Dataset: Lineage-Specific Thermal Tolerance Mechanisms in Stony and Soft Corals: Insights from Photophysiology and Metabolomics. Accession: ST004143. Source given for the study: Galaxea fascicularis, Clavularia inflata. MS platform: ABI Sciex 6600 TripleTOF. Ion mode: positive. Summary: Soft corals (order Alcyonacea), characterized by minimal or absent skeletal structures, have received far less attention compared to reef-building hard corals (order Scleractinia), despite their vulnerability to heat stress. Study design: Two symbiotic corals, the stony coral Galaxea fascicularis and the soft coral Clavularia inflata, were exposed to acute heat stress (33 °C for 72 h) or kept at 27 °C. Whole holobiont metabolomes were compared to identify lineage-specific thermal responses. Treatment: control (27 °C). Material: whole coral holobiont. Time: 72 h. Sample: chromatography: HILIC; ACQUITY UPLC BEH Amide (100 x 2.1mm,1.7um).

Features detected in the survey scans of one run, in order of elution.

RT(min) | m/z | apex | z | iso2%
0.30 | 125.082 | 1.1e7 | - | -
0.35 | 782.288 | 6.3e6 | - | -
0.36 | 209.056 | 7.0e6 | - | -
0.36 | 488.165 | 6.4e6 | - | -
0.36 | 832.328 | 5.7e6 | - | -
0.36 | 943.359 | 4.6e6 | - | -
0.36 | 237.087 | 3.8e6 | - | -
0.36 | 675.270 | 1.6e6 | - | -
0.36 | 702.264 | 1.3e6 | - | -
0.37 | 630.241 | 1.3e7 | 1 | -
0.37 | 392.145 | 1.2e7 | 1 | -
0.37 | 818.311 | 8.7e6 | 1 | -
0.37 | 448.183 | 7.7e6 | - | -
0.37 | 774.287 | 6.3e6 | 1 | -
0.37 | 414.127 | 5.6e6 | - | -
0.37 | 822.305 | 5.4e6 | 1 | -
0.37 | 788.300 | 5.2e6 | 1 | -
0.37 | 525.139 | 5.2e6 | - | -
0.37 | 342.118 | 4.7e6 | - | -
0.37 | 505.193 | 4.6e6 | - | -
0.37 | 1058.384 | 4.6e6 | 1 | -
0.37 | 836.320 | 4.4e6 | 1 | -
0.37 | 518.225 | 4.2e6 | - | -
0.37 | 703.296 | 4.0e6 | - | -
0.37 | 1044.366 | 3.7e6 | 1 | -
0.37 | 364.114 | 3.4e6 | - | -
0.37 | 534.220 | 3.0e6 | - | -
0.37 | 573.230 | 2.7e6 | - | -
0.37 | 523.204 | 2.6e6 | - | -
0.37 | 509.164 | 2.4e6 | - | -
0.37 | 711.273 | 2.2e6 | - | -
0.37 | 346.103 | 2.0e6 | - | -
0.37 | 869.333 | 1.9e6 | - | -
0.37 | 604.215 | 1.6e6 | - | -
0.38 | 928.320 | 1.4e7 | 1 | 16
0.38 | 914.303 | 1.2e7 | 1 | 14
0.38 | 933.336 | 1.1e7 | 1 | -
0.38 | 804.307 | 9.3e6 | 1 | -
0.38 | 430.101 | 7.7e6 | - | -
0.38 | 1014.357 | 6.7e6 | 1 | -
0.38 | 896.332 | 6.4e6 | 1 | -
0.38 | 663.258 | 6.1e6 | - | -
0.38 | 613.213 | 5.5e6 | 1 | -
0.38 | 744.288 | 4.9e6 | - | -
0.38 | 1000.340 | 4.9e6 | 1 | -
0.38 | 423.187 | 4.8e6 | - | -
0.38 | 622.237 | 4.5e6 | - | -
0.38 | 443.177 | 4.4e6 | - | -
0.38 | 684.215 | 3.6e6 | - | -
0.38 | 509.188 | 3.0e6 | - | -
0.38 | 422.156 | 2.7e6 | - | -
0.38 | 147.931 | 2.6e6 | - | -
0.38 | 490.194 | 2.5e6 | - | -
0.38 | 149.931 | 2.1e6 | - | -
0.38 | 700.186 | 2.0e6 | - | -
0.38 | 362.146 | 1.6e6 | - | -
0.38 | 879.302 | 1.5e6 | - | -
0.38 | 545.236 | 1.5e6 | - | -
0.38 | 359.135 | 1.4e6 | - | -
0.38 | 437.155 | 1.3e6 | - | -
0.39 | 889.309 | 1.4e7 | 1 | 18
0.39 | 564.230 | 1.3e7 | 1 | -
0.39 | 875.293 | 1.2e7 | 1 | 12
0.39 | 919.318 | 1.1e7 | 1 | 19
0.39 | 757.268 | 9.7e6 | 1 | 28
0.39 | 1028.373 | 6.2e6 | 1 | 23
0.39 | 1042.389 | 5.1e6 | 1 | -
0.39 | 674.239 | 4.3e6 | - | -
0.39 | 629.185 | 3.1e6 | - | -
0.39 | 656.161 | 2.8e6 | - | -
0.39 | 572.162 | 2.1e6 | - | -
0.39 | 75.473 | 2.0e6 | - | -
0.39 | 882.315 | 1.7e6 | - | -
0.40 | 71.804 | 1.3e7 | - | -
0.40 | 616.225 | 7.8e6 | - | -
0.40 | 640.187 | 6.5e6 | - | -
0.40 | 641.220 | 6.4e6 | - | -
0.40 | 532.168 | 5.5e6 | - | -
0.40 | 492.162 | 5.0e6 | - | -
0.40 | 569.185 | 4.9e6 | 1 | -
0.40 | 684.189 | 4.7e6 | - | -
0.40 | 585.160 | 4.2e6 | - | -
0.40 | 225.112 | 4.2e6 | - | -
0.40 | 506.177 | 3.7e6 | - | -
0.40 | 608.257 | 3.4e6 | 1 | -
0.40 | 606.240 | 3.1e6 | - | -
0.40 | 504.138 | 2.8e6 | - | -
0.40 | 701.252 | 2.1e6 | - | -
0.40 | 624.215 | 2.1e6 | - | -
0.40 | 923.401 | 2.0e6 | - | -
0.40 | 511.205 | 1.8e6 | - | -
0.40 | 749.265 | 1.6e6 | - | -
0.41 | 668.216 | 1.2e7 | - | -
0.41 | 554.150 | 1.1e7 | 1 | -
0.41 | 483.149 | 1.1e7 | 1 | -
0.41 | 499.123 | 1.1e7 | 1 | -
0.41 | 524.162 | 1.0e7 | - | -
0.41 | 528.183 | 1.0e7 | 1 | -
0.41 | 571.188 | 8.9e6 | 1 | -
0.41 | 657.350 | 8.6e6 | 1 | -
0.41 | 570.124 | 6.4e6 | - | -
0.41 | 516.173 | 6.2e6 | - | -
0.41 | 618.204 | 6.1e6 | - | -
0.41 | 557.173 | 6.1e6 | - | -
0.41 | 649.211 | 5.3e6 | - | -
0.41 | 610.199 | 5.2e6 | - | -
0.41 | 602.210 | 4.6e6 | - | -
0.41 | 559.166 | 4.6e6 | - | -
0.41 | 527.287 | 4.2e6 | - | -
0.41 | 407.120 | 4.2e6 | - | -
0.41 | 760.270 | 3.6e6 | - | -
0.41 | 425.167 | 2.9e6 | - | -
0.41 | 483.209 | 2.9e6 | - | -
0.41 | 732.236 | 2.9e6 | - | -
0.41 | 406.161 | 2.8e6 | - | -
0.41 | 677.279 | 2.7e6 | - | -
0.41 | 574.214 | 2.6e6 | - | -
0.41 | 71.803 | 2.6e6 | - | -
0.41 | 453.162 | 2.5e6 | - | -
0.41 | 564.204 | 2.5e6 | - | -
0.41 | 378.130 | 2.4e6 | - | -
0.41 | 775.242 | 2.2e6 | - | -
0.41 | 464.178 | 2.2e6 | - | -
0.41 | 576.205 | 2.1e6 | - | -
0.41 | 427.183 | 2.0e6 | - | -
0.41 | 497.188 | 1.9e6 | - | -
0.41 | 467.178 | 1.8e6 | - | -
0.41 | 547.204 | 1.7e6 | - | -
0.41 | 754.255 | 1.7e6 | - | -
0.41 | 655.212 | 1.5e6 | - | -
0.41 | 871.300 | 1.4e6 | - | -
0.41 | 658.234 | 1.2e6 | - | -
0.42 | 607.224 | 1.5e7 | 1 | -
0.42 | 395.108 | 1.4e7 | 1 | -
0.42 | 559.143 | 8.9e6 | - | -
0.42 | 654.263 | 8.7e6 | - | -
0.42 | 399.151 | 8.3e6 | - | -
0.42 | 665.242 | 7.3e6 | 1 | -
0.42 | 632.185 | 7.3e6 | - | -
0.42 | 481.193 | 6.8e6 | - | -
0.42 | 621.252 | 6.7e6 | - | -
0.42 | 604.225 | 6.6e6 | - | -
0.42 | 429.162 | 5.2e6 | - | -
0.42 | 746.252 | 5.2e6 | - | -
0.42 | 522.139 | 4.8e6 | - | -
0.42 | 787.279 | 4.4e6 | - | -
0.42 | 605.208 | 4.1e6 | 1 | -
0.42 | 515.139 | 3.5e6 | - | -
0.42 | 739.355 | 3.3e6 | - | -
0.42 | 801.295 | 2.9e6 | - | -
0.42 | 723.360 | 2.6e6 | - | -
0.42 | 369.067 | 2.4e6 | - | -
0.42 | 319.092 | 2.4e6 | - | -
0.42 | 704.244 | 2.4e6 | - | -
0.42 | 385.041 | 2.3e6 | - | -
0.42 | 582.191 | 2.2e6 | - | -
0.42 | 460.112 | 2.2e6 | - | -
0.42 | 730.260 | 1.9e6 | - | -
0.42 | 736.232 | 1.9e6 | - | -
0.42 | 514.166 | 1.7e6 | - | -
0.44 | 593.209 | 1.5e7 | 1 | -
0.44 | 540.194 | 1.2e7 | 1 | 53
0.44 | 532.302 | 1.1e7 | 1 | -
0.44 | 356.145 | 8.8e6 | - | -
0.44 | 496.156 | 7.7e6 | - | -
0.44 | 477.198 | 6.4e6 | - | -
0.44 | 543.229 | 6.0e6 | - | -
0.44 | 584.222 | 5.1e6 | - | -
0.44 | 650.192 | 4.9e6 | - | -
0.44 | 748.308 | 3.2e6 | - | -
0.44 | 627.205 | 2.8e6 | - | -
0.44 | 529.155 | 2.7e6 | - | -
0.44 | 86.476 | 2.6e6 | - | -
0.44 | 88.033 | 2.0e6 | - | -
0.44 | 439.259 | 1.7e6 | - | -
0.45 | 494.177 | 1.3e7 | - | -
0.45 | 676.246 | 1.3e7 | 1 | -
0.45 | 506.225 | 7.8e6 | - | -
0.45 | 1026.394 | 6.3e6 | 1 | -
0.45 | 721.304 | 5.9e6 | - | -
0.45 | 857.321 | 4.4e6 | 1 | -
0.45 | 480.162 | 4.2e6 | - | -
0.45 | 843.304 | 3.4e6 | - | -
0.45 | 496.281 | 3.3e6 | - | -
0.45 | 720.273 | 3.2e6 | - | -
0.45 | 607.189 | 2.7e6 | - | -
0.45 | 513.161 | 2.1e6 | - | -
0.45 | 622.208 | 2.1e6 | - | -
0.45 | 449.166 | 2.1e6 | - | -
0.45 | 591.240 | 1.6e6 | - | -
0.45 | 332.222 | 1.5e6 | - | -
0.45 | 679.334 | 1.4e6 | - | -
0.46 | 493.157 | 1.1e7 | 1 | -
0.46 | 475.182 | 1.0e7 | - | -
0.46 | 432.177 | 9.1e6 | - | -
0.46 | 468.161 | 6.5e6 | - | -
0.46 | 648.214 | 6.3e6 | - | -
0.46 | 529.214 | 5.3e6 | - | -
0.46 | 716.241 | 4.6e6 | - | -
0.46 | 560.199 | 3.4e6 | - | -
